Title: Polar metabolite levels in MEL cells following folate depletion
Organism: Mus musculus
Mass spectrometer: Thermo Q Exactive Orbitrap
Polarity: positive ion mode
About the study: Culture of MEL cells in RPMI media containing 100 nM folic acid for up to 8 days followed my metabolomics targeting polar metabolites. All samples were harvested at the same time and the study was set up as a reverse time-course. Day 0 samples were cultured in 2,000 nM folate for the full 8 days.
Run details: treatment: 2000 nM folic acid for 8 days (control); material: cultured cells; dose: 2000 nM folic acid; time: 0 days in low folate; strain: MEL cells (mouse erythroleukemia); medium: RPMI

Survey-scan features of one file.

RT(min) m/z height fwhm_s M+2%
6.91 217.191 1.4e5 77 -
6.91 203.139 1.2e5 18 -
6.93 429.245 1.2e5 20 -
6.93 162.998 1.0e5 70 -
6.93 240.156 8.0e4 15 -
6.98 129.102 1.0e5 20 -
6.98 128.953 9.3e4 35 -
6.98 157.170 8.8e4 54 -
6.98 160.097 6.3e4 31 -
6.98 286.661 9.1e4 11 -
7.00 156.149 3.1e5 264 -
7.00 117.139 7.9e4 46 -
7.03 158.154 7.7e5 22 -
7.03 237.108 5.3e5 55 -
7.03 168.077 1.5e5 18 -
7.03 177.088 1.2e5 17 -
7.03 191.066 9.8e4 60 -
7.07 232.042 2.7e5 45 -
7.07 158.012 2.1e5 30 -
7.07 142.035 2.0e5 28 -
7.07 212.212 1.7e5 85 -
7.07 186.196 1.2e5 64 -
7.07 198.087 1.0e5 15 -
7.07 245.149 7.6e4 39 -
7.11 264.155 5.1e5 10 -
7.11 214.032 3.2e5 36 -
7.11 257.074 2.7e5 16 -
7.11 280.150 1.8e5 17 -
7.11 273.048 1.3e5 17 -
7.11 167.048 1.2e5 29 -
7.11 184.060 8.9e4 12 -
7.11 202.071 6.9e4 9 -
7.11 222.005 6.9e4 18 -
7.12 263.146 1.3e5 30 -
7.14 165.051 8.0e5 33 -
7.14 188.176 4.0e5 54 -
7.14 149.013 3.3e5 81 -
7.14 124.024 3.1e5 38 -
7.14 89.107 2.9e5 54 -
7.14 98.975 2.5e5 31 -
7.14 241.079 1.9e5 15 -
7.14 230.006 1.1e5 30 -
7.14 222.055 1.1e5 31 -
7.14 204.995 1.0e5 15 -
7.14 245.233 7.4e4 23 -
7.14 236.998 6.8e4 56 -
7.14 186.160 6.5e4 28 -
7.18 230.186 3.2e5 11 -
7.18 239.106 1.0e5 12 -
7.18 269.044 1.0e5 7 -
7.18 154.134 8.7e4 33 -
7.18 240.207 7.5e4 9 -
7.18 199.001 7.0e4 23 -
7.18 281.076 6.3e4 9 -
7.18 315.172 6.2e4 12 -
7.20 367.197 1.2e5 9 -
7.22 234.144 6.1e5 7 -
7.22 227.064 5.4e5 9 -
7.22 172.060 4.9e5 9 -
7.22 188.055 4.3e5 9 -
7.22 211.069 4.1e5 7 -
7.22 327.166 2.3e5 8 -
7.22 170.081 1.5e5 9 -
7.22 371.192 1.5e5 10 -
7.22 170.092 1.3e5 9 -
7.22 164.092 1.3e5 9 -
7.22 201.087 1.2e5 14 -
7.22 141.066 9.5e4 9 -
7.22 188.092 9.3e4 14 -
7.22 284.134 9.0e4 7 -
7.22 219.080 8.7e4 12 -
7.22 237.911 7.7e4 16 -
7.22 147.076 7.6e4 9 -
7.22 172.097 7.4e4 24 -
7.22 253.129 6.8e4 7 -
7.24 357.176 2.1e5 7 -
7.24 397.181 2.0e5 9 -
7.24 359.156 6.5e4 9 -
7.24 312.165 6.3e4 9 -
7.26 176.037 7.1e5 9 -
7.26 304.150 6.2e5 6 -
7.26 72.081 6.1e5 21 -
7.26 250.139 5.3e5 7 -
7.26 320.144 5.2e5 5 -
7.26 233.914 3.8e5 21 -
7.26 148.060 3.7e5 11 -
7.26 235.913 3.5e5 21 -
7.26 123.097 3.4e5 9 -
7.26 261.144 3.2e5 9 -
7.26 334.113 3.2e5 7 -
7.26 158.027 2.8e5 9 -
7.26 374.105 2.7e5 7 12
7.26 316.102 2.2e5 8 -
7.26 346.054 2.0e5 7 -
7.26 191.102 2.0e5 7 -
7.26 146.027 2.0e5 9 -
7.26 288.203 1.6e5 11 -
7.26 157.061 1.4e5 9 -
7.26 341.182 1.3e5 9 -
7.26 256.175 1.3e5 6 -
